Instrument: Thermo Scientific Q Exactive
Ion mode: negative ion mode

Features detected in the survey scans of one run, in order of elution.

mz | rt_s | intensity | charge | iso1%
92.928 | 755 | 1.7e5 | - | -
106.041 | 755 | 1.2e5 | - | -
220.951 | 755 | 1.2e5 | - | -
224.023 | 756 | 6.2e5 | 1 | 9
121.944 | 756 | 1.1e5 | - | -
119.947 | 758 | 3.0e5 | - | -
136.051 | 759 | 5.7e5 | - | -
234.048 | 759 | 1.2e5 | - | -
102.056 | 759 | 4.5e5 | - | -
261.067 | 762 | 2.0e5 | - | -
152.986 | 762 | 1.7e5 | - | -
259.129 | 763 | 4.5e5 | 1 | 13
246.056 | 763 | 1.3e5 | - | -
304.061 | 765 | 3.3e5 | - | -
94.980 | 765 | 8.7e5 | - | -
253.086 | 766 | 3.2e5 | 1 | 8
330.020 | 766 | 3.1e5 | 1 | 7
327.046 | 766 | 1.7e5 | - | -
513.074 | 766 | 1.3e5 | - | -
303.001 | 766 | 1.6e5 | - | -
491.093 | 766 | 1.5e5 | - | -
102.028 | 767 | 1.8e5 | 1 | 9
229.991 | 767 | 2.9e5 | 1 | 7
320.073 | 769 | 1.4e5 | - | -
166.996 | 770 | 1.7e5 | - | -
112.985 | 771 | 1.2e5 | - | -
144.957 | 771 | 1.5e5 | - | -
225.012 | 771 | 1.2e5 | - | -
159.030 | 772 | 8.0e5 | 1 | 7
269.002 | 773 | 4.7e5 | - | -
101.061 | 773 | 2.8e5 | - | -
290.088 | 773 | 2.0e5 | - | -
76.970 | 775 | 1.2e5 | - | -
208.934 | 778 | 1.3e5 | - | -
99.006 | 778 | 2.5e5 | - | -
376.066 | 778 | 2.3e5 | 1 | 12
309.040 | 779 | 2.0e5 | 1 | 12
362.102 | 779 | 1.9e5 | 1 | 13
254.015 | 779 | 1.3e5 | - | -
124.010 | 779 | 1.1e5 | - | -
131.046 | 780 | 1.8e5 | - | -
348.087 | 780 | 7.1e5 | 1 | 13
161.045 | 780 | 4.5e5 | 1 | 8
131.046 | 782 | 1.7e5 | - | -
190.015 | 782 | 1.1e5 | - | -
235.953 | 784 | 4.2e5 | - | -
359.125 | 784 | 1.4e5 | 1 | 19
192.990 | 784 | 1.1e5 | - | -
105.989 | 785 | 9.7e5 | - | -
224.023 | 785 | 5.6e5 | 1 | 6
278.000 | 785 | 5.2e5 | - | -
320.047 | 785 | 2.2e5 | - | -
250.981 | 785 | 1.3e5 | - | -
172.958 | 785 | 1.3e5 | - | -
253.086 | 787 | 4.5e5 | 1 | 7
152.986 | 789 | 2.4e5 | - | -
83.025 | 791 | 7.6e5 | 1 | 4
134.894 | 791 | 7.1e5 | - | -
229.991 | 791 | 4.3e5 | - | -
136.891 | 791 | 2.5e5 | - | -
227.936 | 791 | 2.0e5 | - | -
166.996 | 791 | 1.9e5 | - | -
96.969 | 791 | 1.6e5 | - | -
100.991 | 791 | 1.3e5 | - | -
139.981 | 791 | 1.2e5 | - | -
175.047 | 791 | 1.2e5 | - | -
269.002 | 793 | 3.7e5 | - | -
144.960 | 793 | 2.6e5 | - | -
159.066 | 793 | 1.6e5 | - | -
78.035 | 793 | 1.6e5 | - | -
144.030 | 793 | 1.2e5 | - | -
145.069 | 794 | 4.9e5 | - | -
277.049 | 794 | 3.3e5 | - | -
151.018 | 794 | 1.8e5 | - | -
141.070 | 794 | 1.2e5 | - | -
324.050 | 794 | 1.2e5 | - | -
286.054 | 794 | 1.1e5 | - | -
249.052 | 796 | 2.7e5 | - | -
322.095 | 796 | 1.3e5 | - | -
114.965 | 796 | 1.3e5 | - | -
201.071 | 797 | 3.0e5 | - | -
280.028 | 797 | 2.5e5 | - | -
245.114 | 797 | 2.4e5 | 1 | 17
165.040 | 797 | 2.4e5 | - | -
153.981 | 797 | 1.8e5 | - | -
301.129 | 797 | 1.5e5 | - | -
122.975 | 797 | 1.4e5 | - | -
119.976 | 798 | 4.8e5 | - | -
86.025 | 798 | 2.2e5 | - | -
234.062 | 798 | 1.9e5 | - | -
187.972 | 798 | 1.9e5 | - | -
188.138 | 798 | 1.8e5 | - | -
260.062 | 798 | 1.4e5 | - | -
115.920 | 798 | 1.1e5 | - | -
203.028 | 799 | 8.8e5 | - | -
304.134 | 799 | 4.7e5 | - | -
176.009 | 799 | 2.6e5 | - | -
237.109 | 799 | 2.1e5 | - | -
292.016 | 799 | 1.8e5 | - | -
374.093 | 799 | 1.8e5 | - | -
398.123 | 799 | 1.7e5 | - | -
94.972 | 799 | 1.6e5 | - | -
356.171 | 799 | 1.2e5 | - | -
334.063 | 799 | 1.2e5 | - | -
200.054 | 800 | 8.7e5 | 1 | 6
100.040 | 800 | 3.0e5 | - | -
119.048 | 800 | 2.1e5 | - | -
231.087 | 800 | 1.7e5 | - | -
118.010 | 801 | 7.7e5 | 1 | 5
125.900 | 801 | 1.3e5 | - | -
140.963 | 801 | 1.2e5 | - | -
132.868 | 803 | 6.0e5 | - | -
145.050 | 803 | 4.3e5 | - | -
123.902 | 803 | 3.8e5 | - | -
302.045 | 803 | 3.8e5 | - | -
273.052 | 803 | 3.8e5 | - | -
116.928 | 803 | 2.2e5 | - | -
207.081 | 803 | 1.8e5 | - | -
136.863 | 803 | 1.5e5 | - | -
224.803 | 803 | 1.3e5 | - | -
287.125 | 803 | 1.1e5 | - | -
115.040 | 804 | 8.0e5 | 1 | 7
231.098 | 804 | 4.4e5 | 1 | 12
134.865 | 804 | 3.3e5 | - | -
148.991 | 804 | 2.3e5 | - | -
308.098 | 804 | 2.2e5 | 1 | 23
114.936 | 804 | 1.7e5 | - | -
79.957 | 804 | 1.6e5 | - | -
202.072 | 805 | 5.0e5 | 1 | 10
217.003 | 805 | 2.6e5 | - | -
166.034 | 805 | 1.2e5 | - | -
220.119 | 805 | 1.2e5 | - | -
204.051 | 806 | 1.4e5 | - | -
207.073 | 806 | 1.4e5 | - | -
136.991 | 806 | 1.1e5 | - | -
286.102 | 807 | 2.1e5 | - | -
331.071 | 807 | 1.4e5 | - | -
171.066 | 807 | 1.4e5 | - | -
273.034 | 807 | 1.1e5 | - | -
170.046 | 808 | 7.1e5 | 1 | 7
118.010 | 808 | 4.3e5 | - | -
230.039 | 808 | 1.8e5 | - | -
100.077 | 808 | 1.7e5 | - | -
189.053 | 808 | 1.3e5 | - | -
135.030 | 809 | 2.0e5 | - | -
316.140 | 809 | 1.6e5 | - | -
275.113 | 809 | 1.4e5 | - | -
175.061 | 809 | 1.3e5 | - | -
296.951 | 809 | 1.3e5 | - | -
191.056 | 809 | 1.3e5 | - | -
126.056 | 809 | 1.1e5 | - | -
256.082 | 811 | 9.3e5 | 1 | 12
313.113 | 811 | 4.9e5 | 1 | 9
250.992 | 811 | 4.6e5 | - | -
92.975 | 811 | 4.2e5 | - | -
145.117 | 811 | 4.1e5 | - | -
259.057 | 811 | 2.5e5 | - | -
74.044 | 811 | 2.4e5 | - | -
208.057 | 811 | 2.0e5 | - | -
302.124 | 811 | 2.0e5 | - | -
138.970 | 811 | 1.9e5 | - | -
165.944 | 811 | 1.7e5 | - | -
168.103 | 811 | 1.5e5 | - | -
167.043 | 811 | 1.4e5 | - | -
189.088 | 811 | 1.4e5 | - | -
193.065 | 811 | 1.3e5 | - | -
380.059 | 811 | 1.3e5 | - | -
784.149 | 812 | 9.9e5 | 1 | 34
288.109 | 812 | 8.6e5 | 1 | 13
367.056 | 812 | 5.4e5 | - | -
227.065 | 812 | 4.8e5 | - | -
174.040 | 812 | 4.6e5 | - | -
231.062 | 812 | 4.4e5 | - | -
130.998 | 812 | 3.7e5 | - | -
347.103 | 812 | 3.6e5 | - | -
99.009 | 812 | 3.4e5 | - | -
291.131 | 812 | 3.0e5 | - | -
74.004 | 812 | 3.0e5 | - | -
118.009 | 812 | 2.7e5 | - | -
191.019 | 812 | 2.5e5 | - | -
336.050 | 812 | 2.4e5 | - | -
103.040 | 812 | 2.4e5 | - | -
85.029 | 812 | 1.7e5 | - | -
355.018 | 812 | 1.5e5 | - | -
156.027 | 812 | 1.3e5 | - | -
251.003 | 812 | 1.2e5 | - | -
181.038 | 812 | 1.2e5 | - | -
239.016 | 812 | 1.1e5 | - | -
145.007 | 813 | 6.1e5 | 1 | 13
177.040 | 813 | 3.9e5 | - | -
471.082 | 813 | 2.4e5 | - | -
290.124 | 813 | 1.9e5 | - | -
116.035 | 813 | 1.6e5 | - | -
136.023 | 813 | 1.6e5 | - | -
324.050 | 813 | 1.3e5 | - | -
260.070 | 813 | 1.3e5 | - | -
156.030 | 813 | 1.3e5 | - | -
555.977 | 814 | 6.8e5 | 1 | 27
664.117 | 814 | 5.5e5 | 1 | 23
101.072 | 814 | 3.4e5 | - | -
